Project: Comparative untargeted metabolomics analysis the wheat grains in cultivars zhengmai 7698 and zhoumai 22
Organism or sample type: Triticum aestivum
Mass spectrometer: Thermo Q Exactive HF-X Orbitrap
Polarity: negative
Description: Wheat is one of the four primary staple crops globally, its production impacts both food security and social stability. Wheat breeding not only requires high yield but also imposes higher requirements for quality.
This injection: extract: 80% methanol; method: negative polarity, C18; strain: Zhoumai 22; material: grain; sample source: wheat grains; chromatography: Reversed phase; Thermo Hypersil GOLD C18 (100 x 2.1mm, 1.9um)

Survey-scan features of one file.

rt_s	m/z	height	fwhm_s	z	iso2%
565	299.2591	2.1e6	5	1	-
565	510.8813	1.9e6	14	-	-
565	578.8691	1.6e6	13	-	-
565	786.8430	1.4e6	13	-	-
566	385.9388	2.6e6	19	-	-
566	718.8555	2.4e6	11	-	-
566	312.2545	1.7e6	5	-	-
568	473.2915	2.2e6	5	1	-
568	439.2491	5.1e6	5	1	-
568	446.3721	1.8e6	11	-	-
569	225.2221	8.9e6	5	1	-
569	753.1300	4.2e6	6	1	-
569	407.2022	3.3e6	5	1	-
569	821.1180	3.0e6	6	1	-
569	389.2463	2.9e6	5	1	35
569	475.1903	2.8e6	5	-	-
569	543.1776	2.0e6	6	1	-
569	543.1502	1.7e6	6	-	-
569	889.1057	1.5e6	6	-	-
569	441.3010	1.4e6	11	-	-
570	617.1547	7.4e6	6	1	-
570	685.1424	5.8e6	6	1	-
570	631.4947	3.3e6	3	1	-
570	713.3995	3.3e6	3	1	-
570	645.4117	3.1e6	3	1	-
570	781.3863	2.5e6	4	1	-
570	475.1624	2.2e6	5	-	-
570	323.2226	1.8e6	5	-	-
570	410.2733	1.7e6	5	1	-
570	849.3750	1.7e6	5	1	-
570	571.4347	1.5e6	4	-	-
570	917.3617	1.4e6	4	1	-
570	1058.7803	1.3e6	4	1	46
570	295.1890	7.6e6	5	1	-
570	407.1752	5.6e6	5	1	-
570	577.4241	4.8e6	4	1	-
570	499.1516	2.2e6	5	-	-
570	431.1638	2.1e6	4	-	-
570	611.1374	1.9e6	6	1	-
570	363.1765	1.7e6	4	-	-
